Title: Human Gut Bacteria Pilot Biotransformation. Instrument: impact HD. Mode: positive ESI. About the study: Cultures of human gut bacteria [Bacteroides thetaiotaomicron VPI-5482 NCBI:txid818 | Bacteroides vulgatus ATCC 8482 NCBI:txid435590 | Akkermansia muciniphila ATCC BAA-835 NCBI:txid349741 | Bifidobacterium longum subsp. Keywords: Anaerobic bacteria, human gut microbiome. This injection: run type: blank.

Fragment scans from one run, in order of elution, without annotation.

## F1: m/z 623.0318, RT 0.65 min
> 623.033; 9999
> 558.015; 2527
> 541.008; 737
> 540.002; 7607
> 477.984; 2875
> 475.987; 1739
> 455.980; 1281
> 415.964; 1266
> 413.969; 1066
> 393.961; 1470
> 353.941; 393
> 351.947; 658
> 331.939; 796
> 289.924; 405

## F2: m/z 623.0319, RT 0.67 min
> 623.031; 9999
> 559.018; 460
> 558.013; 2856
> 541.003; 1045
> 540.003; 8100
> 477.983; 3345
> 475.987; 1676
> 457.975; 467
> 455.980; 1761
> 415.963; 1252
> 413.969; 1151
> 393.959; 1695
> 353.943; 456
> 351.944; 701
> 331.939; 868
> 289.925; 502

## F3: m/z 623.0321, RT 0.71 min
> 623.032; 9999
> 558.014; 2784
> 541.003; 1118
> 540.003; 8006
> 477.984; 3070
> 475.987; 1506
> 455.980; 1414
> 415.966; 1106
> 413.968; 875
> 393.960; 1543
> 351.946; 645
> 331.940; 698
> 289.925; 494

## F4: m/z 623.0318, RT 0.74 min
> 623.032; 9999
> 558.015; 2592
> 541.006; 864
> 540.003; 7775
> 478.981; 364
> 477.984; 2833
> 475.988; 1495
> 457.978; 536
> 455.981; 1154
> 415.964; 1158
> 413.966; 871
> 393.960; 1499
> 351.946; 412
> 331.938; 632
> 291.922; 351
> 289.925; 504

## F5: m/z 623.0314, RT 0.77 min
> 623.032; 9999
> 559.019; 354
> 558.015; 2665
> 541.005; 694
> 540.003; 7755
> 478.982; 395
> 477.984; 2816
> 475.988; 1824
> 457.973; 492
> 455.980; 1395
> 415.964; 989
> 413.968; 997
> 393.962; 1226
> 353.943; 371
> 351.948; 512
> 331.941; 651
> 289.924; 391

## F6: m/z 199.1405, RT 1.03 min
> 194.961; 227
> 185.966; 209
> 176.977; 237
> 176.951; 312
> 174.952; 366
> 170.985; 361
> 168.950; 283
> 158.933; 345
> 157.977; 278
> 152.971; 3610
> 150.931; 1788
> 139.961; 211
> 136.953; 260
> 134.957; 6659
> 132.917; 1131
> 116.943; 7280
> 98.928; 9999
> 90.898; 276
> 72.884; 211
> 71.897; 430
> 70.903; 325

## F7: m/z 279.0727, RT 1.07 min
> 213.086; 375
> 212.986; 1174
> 204.016; 1777
> 194.989; 1678
> 193.013; 261
> 186.001; 272
> 176.971; 335
> 175.997; 327
> 158.968; 423
> 155.975; 1005
> 152.971; 4189
> 148.987; 1030
> 134.957; 5927
> 132.920; 261
> 125.047; 294
> 124.046; 1888
> 116.943; 7582
> 107.998; 1516
> 104.988; 401
> 99.932; 431
> 98.928; 9999
> 92.000; 707

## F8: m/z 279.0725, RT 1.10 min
> 279.073; 669
> 236.958; 445
> 213.084; 1086
> 212.987; 1047
> 212.969; 535
> 204.017; 1598
> 194.988; 2121
> 176.976; 1339
> 176.955; 523
> 158.960; 788
> 155.978; 1666
> 152.971; 5497
> 148.988; 1733
> 136.958; 405
> 134.957; 6835
> 125.048; 518
> 124.045; 3337
> 122.027; 489
> 116.943; 9291
> 107.999; 2553
> 98.928; 9999
> 92.001; 405

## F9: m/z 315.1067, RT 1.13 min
> 292.966; 925
> 226.944; 312
> 212.986; 519
> 202.940; 398
> 195.978; 251
> 194.971; 1053
> 176.959; 523
> 152.971; 734
> 150.024; 527
> 149.023; 9999
> 134.958; 817
> 116.942; 1361
> 104.988; 4309
> 98.929; 1114
> 91.002; 254

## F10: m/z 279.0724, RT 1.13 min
> 252.954; 354
> 236.964; 328
> 214.995; 544
> 212.983; 769
> 204.019; 1102
> 198.958; 341
> 194.989; 2138
> 186.002; 328
> 176.978; 1698
> 158.962; 933
> 156.979; 341
> 155.976; 1140
> 152.971; 5200
> 148.987; 583
> 134.957; 7983
> 124.046; 3318
> 116.943; 9291
> 107.999; 911
> 99.932; 319
> 98.928; 9999
> 92.000; 1196

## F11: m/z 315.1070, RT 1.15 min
> 292.966; 850
> 274.956; 506
> 251.091; 506
> 228.984; 249
> 226.945; 334
> 218.926; 312
> 215.033; 393
> 212.983; 495
> 208.929; 295
> 194.972; 1117
> 190.929; 239
> 176.982; 344
> 176.960; 330
> 152.970; 499
> 150.027; 1208
> 149.023; 9999
> 134.957; 853
> 120.038; 267
> 116.943; 1265
> 105.991; 390
> 104.987; 3432
> 98.928; 1616

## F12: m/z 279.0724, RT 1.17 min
> 279.072; 386
> 215.963; 344
> 213.088; 217
> 204.017; 854
> 196.983; 320
> 194.988; 1858
> 176.975; 1104
> 158.964; 504
> 155.978; 567
> 154.968; 274
> 153.973; 208
> 152.971; 4477
> 148.988; 657
> 134.957; 5244
> 124.044; 1601
> 122.029; 214
> 116.943; 6591
> 107.999; 1252
> 99.930; 302
> 98.928; 9999
> 91.999; 474
> 78.967; 247

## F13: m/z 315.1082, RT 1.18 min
> 292.967; 1188
> 252.944; 250
> 251.093; 324
> 231.067; 257
> 226.943; 1166
> 212.983; 553
> 212.922; 278
> 208.931; 317
> 202.932; 260
> 194.970; 895
> 184.925; 360
> 176.957; 428
> 152.971; 884
> 151.031; 346
> 150.027; 1509
> 149.023; 9999
> 134.957; 724
> 116.942; 1772
> 105.993; 503
> 104.987; 3584
> 98.927; 1297

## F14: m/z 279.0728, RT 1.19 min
> 279.071; 825
> 236.957; 340
> 214.994; 726
> 213.088; 523
> 213.000; 665
> 204.015; 1948
> 196.988; 378
> 194.988; 1871
> 194.004; 363
> 176.973; 802
> 158.973; 542
> 155.975; 1089
> 152.971; 5742
> 148.987; 1138
> 135.961; 336
> 134.957; 6928
> 124.045; 2189
> 116.943; 8500
> 109.004; 393
> 107.999; 2020
> 98.928; 9999
> 92.002; 474

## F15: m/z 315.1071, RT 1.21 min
> 292.969; 909
> 274.955; 562
> 251.096; 261
> 226.943; 454
> 214.993; 353
> 212.985; 442
> 203.046; 216
> 202.941; 445
> 196.976; 232
> 194.971; 903
> 193.008; 210
> 184.923; 254
> 176.956; 407
> 166.913; 210
> 152.970; 1512
> 150.030; 305
> 149.023; 9999
> 134.958; 565
> 116.942; 1687
> 104.987; 3242
> 98.929; 1382
> 91.004; 238

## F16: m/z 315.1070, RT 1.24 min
> 252.949; 292
> 251.088; 426
> 250.955; 473
> 233.045; 292
> 226.944; 1086
> 212.986; 1163
> 195.976; 245
> 194.970; 967
> 190.923; 253
> 172.915; 393
> 166.922; 307
> 152.971; 718
> 151.032; 274
> 150.027; 1065
> 149.023; 9999
> 134.955; 621
> 116.943; 975
> 105.991; 650
> 104.987; 3188
> 98.928; 906

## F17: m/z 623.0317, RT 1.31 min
> 623.033; 9999
> 558.015; 2701
> 541.010; 729
> 540.003; 7444
> 477.985; 3121
> 475.989; 1497
> 457.980; 386
> 455.980; 1255
> 415.967; 937
> 413.967; 942
> 393.961; 1591
> 353.940; 434
> 351.945; 527
> 331.938; 637
> 289.926; 453

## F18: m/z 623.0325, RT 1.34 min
> 623.033; 9999
> 558.014; 3191
> 541.008; 887
> 540.004; 7712
> 477.984; 3147
> 475.988; 1548
> 457.977; 491
> 455.982; 1289
> 415.962; 1014
> 413.967; 1145
> 393.960; 1530
> 351.947; 573
> 331.939; 586
> 291.922; 399
> 289.924; 366

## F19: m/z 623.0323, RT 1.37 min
> 623.033; 9999
> 558.014; 2734
> 541.007; 907
> 540.003; 7320
> 477.983; 2434
> 475.988; 1497
> 457.978; 468
> 455.978; 1240
> 415.965; 743
> 413.967; 977
> 393.961; 1211
> 353.942; 426
> 351.949; 554
> 331.940; 828
> 289.923; 378

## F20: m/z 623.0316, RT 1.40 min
> 623.032; 9999
> 558.015; 2797
> 541.007; 1046
> 540.002; 7803
> 477.983; 3000
> 475.987; 1763
> 457.975; 553
> 455.979; 1235
> 415.964; 973
> 413.966; 1200
> 393.961; 1164
> 353.942; 517
> 351.949; 613
> 331.940; 585
> 289.923; 452
> 287.929; 392

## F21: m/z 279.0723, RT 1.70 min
> 279.071; 314
> 214.986; 319
> 213.082; 624
> 205.076; 277
> 204.016; 3122
> 194.989; 1409
> 185.998; 490
> 176.975; 1383
> 158.969; 423
> 155.978; 1157
> 152.972; 4636
> 149.990; 482
> 148.989; 721
> 134.957; 8315
> 124.045; 2922
> 123.038; 524
> 116.943; 7328
> 108.000; 1249
> 98.928; 9999
> 95.011; 662
> 91.999; 1328

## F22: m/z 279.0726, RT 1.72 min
> 279.071; 782
> 218.085; 312
> 213.087; 1546
> 212.986; 513
> 204.017; 1659
> 194.988; 2600
> 194.006; 345
> 176.976; 1915
> 170.980; 497
> 158.962; 814
> 157.976; 481
> 155.975; 1771
> 153.979; 321
> 152.971; 5302
> 148.985; 629
> 134.957; 7963
> 124.046; 2641
> 116.942; 6528
> 107.999; 2549
> 104.990; 333
> 98.928; 9999
> 92.000; 814

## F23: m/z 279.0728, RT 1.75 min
> 279.073; 619
> 214.998; 343
> 213.088; 687
> 204.016; 2158
> 194.987; 1219
> 176.973; 1033
> 174.994; 383
> 161.976; 319
> 158.962; 1274
> 155.977; 1783
> 152.970; 4245
> 148.988; 635
> 134.958; 6703
> 124.045; 2622
> 122.028; 288
> 116.942; 7289
> 107.998; 1771
> 104.987; 292
> 99.931; 501
> 98.928; 9999
> 92.000; 596
> 91.005; 399

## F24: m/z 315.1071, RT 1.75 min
> 293.972; 290
> 292.970; 1173
> 251.098; 286
> 233.048; 784
> 226.942; 361
> 212.986; 784
> 197.944; 323
> 194.972; 1782
> 184.924; 278
> 176.956; 771
> 152.972; 435
> 150.025; 796
> 149.023; 9999
> 134.957; 1173
> 116.945; 717
> 105.990; 344
> 104.987; 4443
> 98.928; 1099
> 95.036; 307
> 95.000; 468

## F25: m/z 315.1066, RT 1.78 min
> 292.969; 1175
> 274.961; 556
> 233.046; 387
> 226.942; 308
> 212.983; 457
> 202.939; 344
> 194.971; 735
> 166.913; 242
> 152.974; 599
> 150.027; 662
> 149.023; 9999
> 134.958; 593
> 116.942; 1149
> 105.989; 262
> 104.988; 3049
> 98.927; 963

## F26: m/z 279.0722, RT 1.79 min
> 279.069; 643
> 213.082; 367
> 212.988; 851
> 204.018; 1959
> 194.989; 3750
> 186.003; 875
> 176.975; 1045
> 158.961; 394
> 155.975; 1360
> 152.972; 5639
> 150.932; 489
> 148.987; 682
> 135.959; 378
> 134.957; 6962
> 124.046; 1952
> 117.948; 532
> 116.943; 8446
> 110.016; 446
> 107.997; 1833
> 99.930; 418
> 98.927; 9999
> 92.000; 556

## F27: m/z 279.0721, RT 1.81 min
> 279.069; 603
> 213.087; 804
> 212.982; 721
> 205.021; 442
> 204.016; 1548
> 194.988; 3581
> 176.975; 2173
> 166.985; 394
> 158.962; 1198
> 157.977; 363
> 155.974; 970
> 152.971; 5078
> 148.986; 1032
> 134.957; 6220
> 124.045; 4145
> 117.946; 822
> 116.943; 9682
> 107.998; 839
> 99.932; 538
> 98.928; 9999
> 92.001; 494
> 91.006; 376

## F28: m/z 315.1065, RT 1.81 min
> 292.968; 804
> 274.958; 344
> 250.959; 224
> 233.047; 476
> 212.986; 1069
> 195.978; 282
> 194.971; 1208
> 177.967; 269
> 176.958; 395
> 166.915; 321
> 152.971; 327
> 151.029; 233
> 150.027; 784
> 149.023; 9999
> 134.959; 580
> 116.944; 1105
> 104.988; 3354
> 98.927; 1516
> 95.000; 249

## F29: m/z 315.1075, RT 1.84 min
> 292.967; 1102
> 274.954; 319
> 232.938; 249
> 226.942; 467
> 212.983; 434
> 208.935; 312
> 197.946; 293
> 196.968; 252
> 194.971; 1692
> 176.959; 683
> 152.971; 723
> 150.027; 1195
> 149.023; 9999
> 134.957; 1570
> 116.942; 1644
> 104.988; 2500
> 98.928; 1725

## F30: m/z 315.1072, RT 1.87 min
> 292.967; 1041
> 274.954; 696
> 233.044; 657
> 226.942; 355
> 215.958; 295
> 215.033; 245
> 214.994; 629
> 212.983; 458
> 211.013; 234
> 196.969; 348
> 194.972; 1463
> 176.957; 330
> 174.992; 291
> 152.971; 454
> 150.027; 643
> 149.023; 9999
> 134.956; 572
> 132.920; 266
> 116.943; 660
> 104.988; 3181
> 98.928; 1136

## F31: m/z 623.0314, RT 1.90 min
> 623.033; 9999
> 559.017; 411
> 558.014; 2631
> 541.008; 894
> 540.003; 7482
> 477.984; 2910
> 475.988; 1637
> 457.977; 385
> 455.981; 1094
> 415.965; 988
> 413.969; 904
> 393.961; 1479
> 351.946; 531
> 331.939; 687
> 289.924; 482

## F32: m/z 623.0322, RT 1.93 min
> 623.032; 9999
> 558.015; 2557
> 541.004; 973
> 540.003; 7120
> 478.984; 371
> 477.984; 3102
> 475.987; 1517
> 457.977; 472
> 455.980; 1189
> 415.963; 1071
> 413.968; 824
> 393.960; 1292
> 351.946; 583
> 331.939; 805
> 289.926; 417

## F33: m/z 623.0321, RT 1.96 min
> 623.033; 9999
> 558.015; 2777
> 541.007; 914
> 540.004; 7470
> 477.984; 2750
> 475.988; 1529
> 457.975; 516
> 455.979; 1128
> 415.963; 1190
> 413.967; 1060
> 393.961; 1437
> 351.946; 587
> 331.939; 618
> 289.926; 364

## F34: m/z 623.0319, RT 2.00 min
> 623.033; 9999
> 558.015; 2707
> 541.006; 1143
> 540.003; 8242
> 477.985; 3082
> 475.988; 1957
> 457.975; 411
> 455.980; 1236
> 415.964; 1111
> 413.970; 1055
> 393.961; 1213
> 353.943; 385
> 351.948; 553
> 331.940; 794
> 289.925; 385

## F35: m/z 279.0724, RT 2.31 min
> 279.072; 1424
> 214.091; 448
> 213.088; 1476
> 212.986; 413
> 205.017; 660
> 204.015; 5351
> 194.990; 1031
> 176.975; 671
> 156.973; 564
> 155.975; 4523
> 152.972; 3010
> 148.984; 535
> 134.957; 3506
> 125.047; 552
> 124.045; 9999
> 122.030; 587
> 116.942; 4992
> 110.015; 474
> 107.999; 5756
> 98.928; 5810
> 95.013; 549
> 92.001; 1551

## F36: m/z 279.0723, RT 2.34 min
> 279.075; 1332
> 213.087; 1105
> 212.984; 806
> 205.018; 718
> 204.016; 6694
> 194.986; 827
> 176.976; 909
> 155.976; 4328
> 152.970; 3737
> 148.986; 806
> 134.956; 4069
> 125.049; 853
> 124.045; 9999
> 122.031; 592
> 120.013; 592
> 116.943; 4299
> 110.015; 499
> 107.999; 7758
> 107.015; 557
> 98.928; 5883
> 95.012; 539
> 92.000; 2129

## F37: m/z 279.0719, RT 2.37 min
> 279.070; 1360
> 213.087; 1559
> 205.019; 841
> 204.016; 6518
> 194.974; 473
> 186.002; 936
> 176.973; 1069
> 155.975; 3017
> 152.970; 1726
> 148.986; 414
> 134.957; 3440
> 125.049; 861
> 125.028; 485
> 124.045; 9999
> 122.030; 674
> 116.942; 2890
> 110.017; 567
> 109.003; 540
> 107.999; 5790
> 98.928; 3215
> 95.011; 727
> 92.001; 1411

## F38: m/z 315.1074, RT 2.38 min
> 292.968; 897
> 274.959; 228
> 271.105; 240
> 233.051; 406
> 226.937; 282
> 212.984; 838
> 194.969; 1244
> 184.924; 265
> 176.957; 220
> 152.971; 364
> 150.027; 863
> 149.023; 9999
> 134.956; 485
> 116.942; 779
> 104.988; 3491
> 102.047; 212
> 101.900; 310
> 98.927; 716

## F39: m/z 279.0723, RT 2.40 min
> 279.073; 1788
> 213.089; 2270
> 205.018; 576
> 204.016; 5458
> 194.970; 940
> 186.002; 990
> 176.972; 480
> 156.979; 578
> 155.976; 4401
> 152.971; 1991
> 148.986; 871
> 134.956; 3679
> 125.048; 805
> 124.046; 9999
> 122.029; 1049
> 116.943; 3354
> 110.016; 574
> 109.002; 420
> 107.999; 7084
> 98.928; 4135
> 93.009; 430
> 92.000; 2239

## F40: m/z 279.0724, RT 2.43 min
> 279.071; 1354
> 213.086; 2170
> 204.016; 7304
> 194.990; 532
> 194.969; 401
> 186.002; 1060
> 176.972; 391
> 157.975; 446
> 155.977; 5239
> 152.971; 1186
> 148.984; 444
> 134.957; 1795
> 125.045; 514
> 125.029; 587
> 124.046; 9999
> 122.030; 1088
> 116.942; 2983
> 110.016; 577
> 107.999; 7402
> 98.928; 3076
> 95.012; 444
> 92.000; 2175

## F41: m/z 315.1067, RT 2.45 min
> 292.967; 924
> 252.949; 251
> 233.046; 492
> 226.945; 376
> 215.960; 393
> 214.985; 224
> 212.985; 809
> 208.930; 323
> 197.942; 300
> 194.971; 508
> 184.925; 304
> 176.959; 571
> 152.970; 571
> 150.027; 845
> 149.023; 9999
> 134.957; 330
> 116.946; 574
> 104.987; 3418
> 99.933; 261
> 98.928; 1128

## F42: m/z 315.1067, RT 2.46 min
> 292.968; 811
> 251.092; 340
> 233.045; 448
> 230.998; 287
> 226.942; 603
> 212.984; 498
> 194.972; 933
> 177.969; 221
> 176.958; 428
> 152.970; 607
> 150.027; 1032
> 149.023; 9999
> 143.041; 234
> 136.935; 290
> 134.957; 1595
> 116.942; 2116
> 112.041; 244
> 105.993; 333
> 104.988; 3884
> 98.927; 1500

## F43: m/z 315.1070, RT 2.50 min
> 292.968; 887
> 274.959; 495
> 252.946; 262
> 226.941; 298
> 212.985; 298
> 197.947; 265
> 194.968; 1166
> 176.956; 345
> 159.086; 224
> 152.971; 294
> 150.026; 692
> 149.023; 9999
> 134.956; 701
> 116.943; 931
> 104.988; 4406
> 98.928; 937
> 84.028; 227

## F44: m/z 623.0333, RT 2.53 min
> 623.032; 9999
> 558.015; 2616
> 541.009; 1027
> 540.003; 7589
> 478.983; 381
> 477.984; 3149
> 475.987; 1797
> 457.977; 513
> 455.980; 1145
> 415.965; 878
> 413.968; 1068
> 393.961; 1723
> 353.941; 422
> 351.950; 776
> 333.935; 382
> 331.940; 892
> 291.922; 363
> 289.924; 516

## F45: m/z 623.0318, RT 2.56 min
> 623.032; 9999
> 559.018; 408
> 558.014; 2306
> 541.006; 874
> 540.003; 7442
> 477.984; 3027
> 475.988; 1521
> 457.977; 464
> 455.979; 1301
> 415.962; 964
> 413.966; 792
> 393.960; 1330
> 351.947; 757
> 333.934; 356
> 331.939; 641
> 291.921; 345
> 289.924; 450

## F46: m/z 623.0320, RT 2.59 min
> 623.032; 9999
> 559.016; 395
> 558.013; 3314
> 541.006; 808
> 540.003; 7754
> 478.981; 399
> 477.984; 3530
> 475.986; 1654
> 457.975; 515
> 455.979; 1404
> 415.964; 974
> 413.968; 1237
> 393.959; 1759
> 373.951; 387
> 353.943; 441
> 351.947; 595
> 331.940; 863
> 289.926; 494

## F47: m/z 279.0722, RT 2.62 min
> 279.071; 1172
> 214.091; 300
> 213.087; 2058
> 205.020; 491
> 204.016; 5859
> 186.003; 903
> 156.979; 388
> 155.976; 4187
> 152.971; 337
> 134.958; 444
> 125.048; 664
> 124.045; 9999
> 123.036; 322
> 122.029; 817
> 116.943; 298
> 110.015; 630
> 109.002; 495
> 107.999; 5981
> 98.928; 341
> 95.012; 361
> 93.007; 332
> 92.000; 1970

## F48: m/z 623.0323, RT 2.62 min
> 623.033; 9999
> 558.016; 2599
> 541.005; 841
> 540.003; 7799
> 477.983; 2707
> 475.988; 1494
> 457.977; 446
> 455.981; 1308
> 415.963; 1229
> 413.968; 979
> 393.961; 1349
> 353.944; 425
> 351.947; 688
> 331.941; 738

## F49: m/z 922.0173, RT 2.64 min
> 922.016; 9999
> 842.919; 65
> 789.993; 208
> 784.342; 65
> 677.982; 117
> 323.042; 83
> 303.051; 92
> 302.055; 166
> 301.056; 1188
> 300.094; 67
> 279.076; 92

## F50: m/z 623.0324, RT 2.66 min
> 623.033; 9999
> 559.016; 375
> 558.015; 2156
> 541.003; 866
> 540.004; 7151
> 478.981; 412
> 477.983; 3019
> 475.987; 1629
> 455.979; 1209
> 415.964; 1258
> 413.967; 977
> 393.961; 1483
> 373.951; 348
> 351.948; 556
> 331.940; 705

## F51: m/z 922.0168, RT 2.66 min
> 922.016; 9999
> 677.975; 72
> 565.953; 65
> 323.043; 82
> 303.053; 110
> 302.060; 178
> 301.056; 1694
> 279.073; 273

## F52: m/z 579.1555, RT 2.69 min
> 337.092; 539
> 326.194; 312
> 319.081; 267
> 314.156; 659
> 303.055; 521
> 302.058; 1468
> 301.056; 9999
> 283.123; 254
> 279.077; 374
> 251.130; 835
> 226.103; 270
> 226.004; 392
> 223.130; 977
> 217.091; 809
> 211.117; 1070
> 195.083; 248
> 183.116; 1036
> 171.045; 307
> 143.044; 278
> 129.060; 608
> 110.028; 579
> 70.010; 283

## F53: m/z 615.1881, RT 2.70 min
> 338.095; 2070
> 337.090; 9999
> 335.163; 258
> 301.057; 1885
> 279.072; 273
> 241.115; 262
> 235.075; 251
> 226.098; 306
> 171.044; 280
> 155.046; 517
> 115.041; 316
> 84.028; 291

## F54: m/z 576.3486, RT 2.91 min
> 576.349; 1824
> 461.283; 882
> 337.094; 1289
> 326.191; 1280
> 252.126; 927
> 251.128; 4770
> 224.130; 1070
> 223.130; 9999
> 217.088; 1009
> 212.118; 1409
> 211.117; 6284
> 184.120; 972
> 183.120; 4138
> 181.058; 919
> 178.102; 987
> 129.061; 2600
> 127.045; 1168
> 120.038; 1824
> 116.028; 1273
> 110.027; 3676
> 86.008; 942
> 70.009; 1899

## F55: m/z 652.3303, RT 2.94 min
> 628.302; 995
> 622.028; 738
> 616.810; 559
> 567.299; 795
> 542.256; 569
> 478.260; 564
> 429.210; 641
> 428.207; 1672
> 419.708; 738
> 363.165; 1302
> 338.095; 1866
> 337.090; 9999
> 323.153; 948
> 314.154; 702
> 266.105; 795
> 249.079; 826
> 226.095; 698
> 217.095; 579
> 198.099; 656
> 157.100; 590
> 120.038; 1656
> 70.009; 656

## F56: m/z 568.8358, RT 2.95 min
> 528.282; 530
> 468.242; 1859
> 340.194; 673
> 339.187; 1077
> 338.090; 563
> 337.092; 1072
> 244.120; 869
> 231.093; 2073
> 231.073; 1640
> 230.089; 9999
> 226.094; 2871
> 213.063; 1537
> 189.057; 607
> 183.119; 596
> 156.044; 716
> 134.004; 612
> 129.062; 815
> 120.039; 1460
> 110.025; 645
> 86.045; 1579
> 72.026; 1028
> 70.011; 984

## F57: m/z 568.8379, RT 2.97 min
> 469.245; 537
> 468.237; 2048
> 451.226; 424
> 440.242; 583
> 339.192; 610
> 337.090; 686
> 243.115; 656
> 231.074; 1859
> 230.089; 9999
> 227.095; 679
> 226.095; 1418
> 213.060; 832
> 197.102; 527
> 177.072; 401
> 136.034; 434
> 133.023; 457
> 129.064; 1186
> 110.025; 802
> 101.023; 511
> 86.045; 527
> 72.026; 749
> 70.010; 875

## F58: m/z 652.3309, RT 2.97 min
> 558.787; 785
> 429.207; 1528
> 428.206; 2398
> 420.214; 726
> 395.217; 668
> 363.160; 918
> 338.096; 2629
> 337.092; 9999
> 331.147; 1426
> 323.161; 689
> 315.143; 924
> 266.104; 1186
> 259.115; 700
> 244.105; 748
> 230.091; 641
> 226.094; 641
> 217.056; 662
> 199.079; 657
> 195.081; 1079
> 129.062; 1095
> 110.028; 641
> 70.009; 833

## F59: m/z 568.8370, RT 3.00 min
> 566.362; 490
> 553.333; 685
> 469.245; 566
> 468.235; 2005
> 356.213; 450
> 339.189; 1770
> 338.094; 395
> 311.194; 595
> 232.083; 526
> 231.074; 1941
> 230.089; 9999
> 227.078; 381
> 226.093; 2278
> 213.061; 1023
> 212.073; 479
> 189.056; 413
> 183.119; 464
> 171.041; 435
> 129.062; 1588
> 110.024; 395
> 86.046; 769
> 70.009; 939

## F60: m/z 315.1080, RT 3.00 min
> 292.968; 363
> 274.953; 238
> 250.953; 342
> 226.944; 572
> 214.994; 444
> 212.983; 810
> 194.970; 479
> 176.958; 569
> 166.911; 283
> 152.972; 688
> 150.028; 673
> 149.023; 9999
> 134.957; 953
> 116.942; 822
> 110.028; 342
> 104.987; 3239
> 98.927; 1242
> 97.028; 253
> 95.001; 319
> 84.028; 280
> 70.010; 342
> 66.996; 241

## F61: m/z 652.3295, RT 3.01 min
> 628.296; 603
> 558.285; 785
> 542.264; 814
> 472.234; 580
> 429.209; 626
> 428.206; 1695
> 419.711; 762
> 363.171; 1007
> 338.092; 3027
> 337.091; 9999
> 331.141; 591
> 315.131; 779
> 314.127; 688
> 301.138; 711
> 268.111; 876
> 267.105; 654
> 266.105; 1007
> 235.097; 745
> 120.037; 933
> 115.043; 802
> 101.026; 734
> 70.010; 1343

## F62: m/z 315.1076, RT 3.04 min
> 292.971; 311
> 224.944; 289
> 214.994; 489
> 212.982; 271
> 194.974; 983
> 176.956; 690
> 156.038; 293
> 152.971; 361
> 150.027; 743
> 149.022; 9999
> 134.955; 471
> 129.060; 268
> 124.042; 257
> 123.075; 361
> 117.027; 261
> 116.944; 404
> 105.989; 429
> 104.987; 3764
> 98.927; 1164
> 94.999; 436
> 84.028; 372
> 80.980; 261

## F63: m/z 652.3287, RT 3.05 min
> 628.295; 527
> 542.269; 608
> 429.215; 802
> 428.202; 2055
> 419.713; 2013
> 363.166; 695
> 339.098; 527
> 338.098; 2444
> 337.092; 9999
> 331.147; 1216
> 323.156; 1125
> 315.139; 716
> 266.104; 1033
> 230.094; 511
> 226.093; 1523
> 212.117; 882
> 195.084; 651
> 155.049; 845
> 129.064; 1173
> 120.039; 1098
> 110.030; 543
> 86.046; 597
